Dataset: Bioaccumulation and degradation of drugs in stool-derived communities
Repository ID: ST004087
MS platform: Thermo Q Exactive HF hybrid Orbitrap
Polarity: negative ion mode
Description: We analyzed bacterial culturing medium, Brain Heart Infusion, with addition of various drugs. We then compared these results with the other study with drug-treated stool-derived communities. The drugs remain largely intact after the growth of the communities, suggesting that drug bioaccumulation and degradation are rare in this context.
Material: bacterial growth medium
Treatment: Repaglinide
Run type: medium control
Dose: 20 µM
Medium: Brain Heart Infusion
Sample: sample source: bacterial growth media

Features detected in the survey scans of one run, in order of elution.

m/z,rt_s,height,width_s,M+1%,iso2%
134.894,134,7.8e5,4,-,-
174.946,134,7.7e5,3,-,-
155.865,134,6.9e5,4,-,-
159.845,134,6.1e5,4,-,-
326.115,134,5.1e5,2,-,-
372.144,134,4.8e5,2,-,-
264.099,134,3.2e5,2,-,-
174.839,134,2.7e5,4,-,-
78.958,134,2.6e5,3,-,-
170.833,134,2.1e5,4,-,-
172.957,134,1.9e5,2,-,-
359.146,134,1.9e5,5,-,-
66.284,134,1.9e5,3,-,-
66.283,134,1.9e5,3,-,-
270.146,134,1.8e5,4,-,-
468.247,134,1.7e5,3,-,-
266.129,134,1.7e5,3,-,-
158.883,134,1.7e5,4,-,-
285.146,134,1.5e5,3,-,-
139.998,134,1.3e5,3,-,-
117.018,134,1.1e6,2,-,-
153.868,134,8.8e5,4,-,-
368.102,134,6.9e5,3,-,-
72.942,134,6.3e5,3,-,-
332.126,134,6.1e5,3,-,-
140.975,134,5.7e5,2,-,-
70.945,134,5.4e5,3,-,-
327.135,134,5.1e5,3,-,-
261.055,134,3.4e5,2,-,-
279.099,134,3.2e5,2,-,-
87.972,134,3.2e5,3,-,-
193.979,134,2.5e5,3,-,-
89.969,134,2.4e5,3,-,-
370.099,134,1.9e5,4,-,-
157.862,134,1.8e5,3,-,-
333.167,134,1.4e5,3,-,-
82.971,135,1.2e6,3,-,-
329.127,135,1.1e6,3,27,40
142.972,135,4.5e5,3,-,-
136.891,135,3.4e5,3,-,-
164.795,135,4.3e5,5,-,-
373.177,135,3.9e5,2,-,-
215.082,135,3.3e5,2,-,-
156.847,135,2.3e5,2,-,-
229.161,135,1.9e5,3,-,-
145.050,135,1.6e5,5,-,-
144.066,135,1.4e5,18,-,-
200.067,136,1.0e6,2,-,-
328.094,136,7.3e5,2,-,-
92.927,136,6.0e5,5,-,-
238.041,136,5.9e5,3,-,-
221.024,136,5.4e5,2,-,-
370.154,136,5.3e5,4,-,-
334.177,136,5.0e5,4,-,-
170.056,136,4.8e5,2,-,-
488.262,136,4.1e5,4,-,-
290.104,136,3.1e5,2,-,-
415.202,136,2.3e5,5,-,-
491.214,136,2.0e5,2,-,-
231.044,136,1.9e5,3,-,-
129.019,136,1.3e5,4,-,-
205.839,136,1.5e6,2,-,-
193.815,136,1.3e6,2,-,-
207.836,136,1.3e6,2,-,-
182.031,136,1.3e6,3,-,-
252.057,136,1.3e6,2,-,-
245.114,136,1.2e6,2,-,-
185.056,136,1.0e6,2,-,-
300.156,136,7.5e5,2,-,-
362.186,136,7.4e5,3,-,-
527.192,136,6.8e5,2,-,-
231.098,136,6.2e5,3,-,-
125.872,136,4.6e5,5,-,-
196.811,136,4.5e5,2,-,-
132.867,136,4.4e5,2,-,-
449.181,136,4.4e5,2,-,-
423.181,136,4.2e5,3,-,-
320.102,136,4.1e5,2,-,-
164.002,136,4.1e5,2,-,-
228.037,136,4.1e5,5,-,-
254.067,136,4.1e5,2,-,-
330.167,136,3.8e5,2,-,-
152.002,136,3.5e5,2,-,-
252.112,136,3.5e5,2,-,-
212.056,136,3.1e5,3,-,-
162.256,136,2.8e5,4,-,-
112.040,136,2.8e5,3,-,-
161.417,136,2.8e5,5,-,-
163.424,136,2.7e5,1,-,-
239.044,136,2.6e5,2,-,-
160.269,136,2.6e5,5,-,-
245.078,136,2.5e5,3,-,-
285.000,136,2.4e5,5,-,-
88.003,136,2.4e5,4,-,-
425.193,136,2.3e5,4,-,-
413.204,136,2.3e5,8,-,-
199.108,136,2.2e5,3,-,-
364.183,136,2.1e5,5,-,-
178.050,136,1.5e5,5,-,-
366.180,136,1.5e6,2,-,-
405.155,136,1.3e6,2,-,-
369.178,136,1.2e6,2,-,-
466.231,136,7.0e5,2,-,-
316.151,136,6.4e5,2,-,-
231.931,136,6.1e5,1,-,-
239.059,136,5.8e5,2,-,-
495.206,136,4.9e5,2,-,-
483.246,136,4.2e5,5,-,-
462.246,136,2.9e5,2,-,-
257.114,136,2.6e5,2,-,-
364.128,136,2.0e5,2,-,-
183.082,136,1.9e5,4,-,-
180.899,136,1.9e5,6,-,-
137.024,136,1.8e5,3,-,-
302.561,136,1.7e5,4,-,-
193.091,136,1.5e5,2,-,-
314.209,137,1.5e6,2,-,-
68.995,137,1.4e6,3,-,-
338.167,137,9.5e5,2,-,-
350.948,137,8.4e5,2,-,-
215.067,137,6.9e5,2,-,-
457.163,137,5.4e5,2,-,-
357.214,137,4.5e5,2,-,-
95.807,137,3.9e5,2,-,-
95.809,137,3.2e5,2,-,-
158.082,137,3.1e5,15,-,-
184.007,137,1.4e5,5,-,-
238.004,137,1.1e6,2,-,-
301.197,137,8.3e5,2,-,-
551.320,137,7.4e5,3,34,-
208.114,137,5.2e5,2,-,-
332.165,137,5.0e5,2,-,-
240.001,137,3.7e5,2,-,-
249.088,137,3.4e5,1,-,-
236.104,137,3.4e5,2,-,-
116.050,137,3.2e5,2,-,-
163.481,137,2.1e5,1,-,-
371.230,137,1.8e5,4,-,-
406.118,138,1.0e6,2,-,-
467.191,138,1.0e6,2,22,-
184.072,138,8.2e5,3,-,-
316.140,138,5.8e5,2,-,-
360.977,138,5.1e5,2,-,-
210.077,138,4.7e5,2,-,-
241.038,138,4.3e5,2,-,-
310.002,138,3.7e5,2,-,-
405.927,138,2.9e5,2,-,-
196.072,138,2.8e5,4,-,-
321.966,138,2.3e5,2,-,-
373.003,138,1.8e5,2,-,-
325.000,138,1.7e5,2,-,-
62.008,138,1.7e5,2,-,-
415.956,138,1.4e6,2,13,24
417.226,138,1.4e6,2,-,-
291.146,138,1.3e6,3,17,-
120.927,138,5.3e5,4,-,-
431.230,138,4.9e5,3,30,-
288.084,138,3.7e5,3,-,-
454.967,138,3.4e5,2,-,-
303.168,138,3.1e5,2,-,-
238.131,138,2.9e5,2,-,-
543.191,138,2.4e5,2,-,-
538.928,138,1.5e5,2,-,-
397.246,138,8.5e5,4,19,-
499.918,138,5.6e5,2,-,-
242.078,138,4.8e5,3,-,-
337.152,138,4.4e5,2,-,-
410.170,138,3.6e5,3,-,-
333.122,138,3.2e5,2,-,-
583.879,138,3.1e5,2,-,-
257.162,138,2.9e5,2,-,-
211.062,138,2.4e5,2,-,-
667.841,138,1.9e5,2,-,-
300.135,138,1.9e5,3,-,-
501.916,138,1.7e5,2,-,-
363.179,139,1.2e6,3,-,-
409.184,139,5.8e5,2,16,-
370.815,139,4.1e5,4,-,-
288.851,139,2.6e5,4,-,-
372.813,139,2.0e5,4,-,-
439.220,139,1.9e5,3,-,-
153.032,139,1.8e5,3,-,-
279.084,139,1.7e5,2,-,-
454.777,139,1.7e5,4,-,-
384.154,139,1.7e5,3,-,-
464.805,139,1.3e6,3,8,37
299.138,139,9.1e5,3,-,-
291.099,139,8.4e5,3,15,-
381.972,139,6.9e5,2,-,-
247.112,139,6.0e5,3,11,-
425.205,139,5.3e5,3,22,-
298.010,139,5.2e5,2,-,-
632.728,139,4.5e5,3,-,-
465.933,139,4.3e5,2,-,-
550.765,139,3.9e5,3,-,-
549.895,139,2.8e5,2,-,-
716.690,139,2.4e5,3,-,-
633.856,139,2.1e5,2,-,-
345.086,139,1.8e5,3,-,-
717.818,139,1.5e5,2,-,-
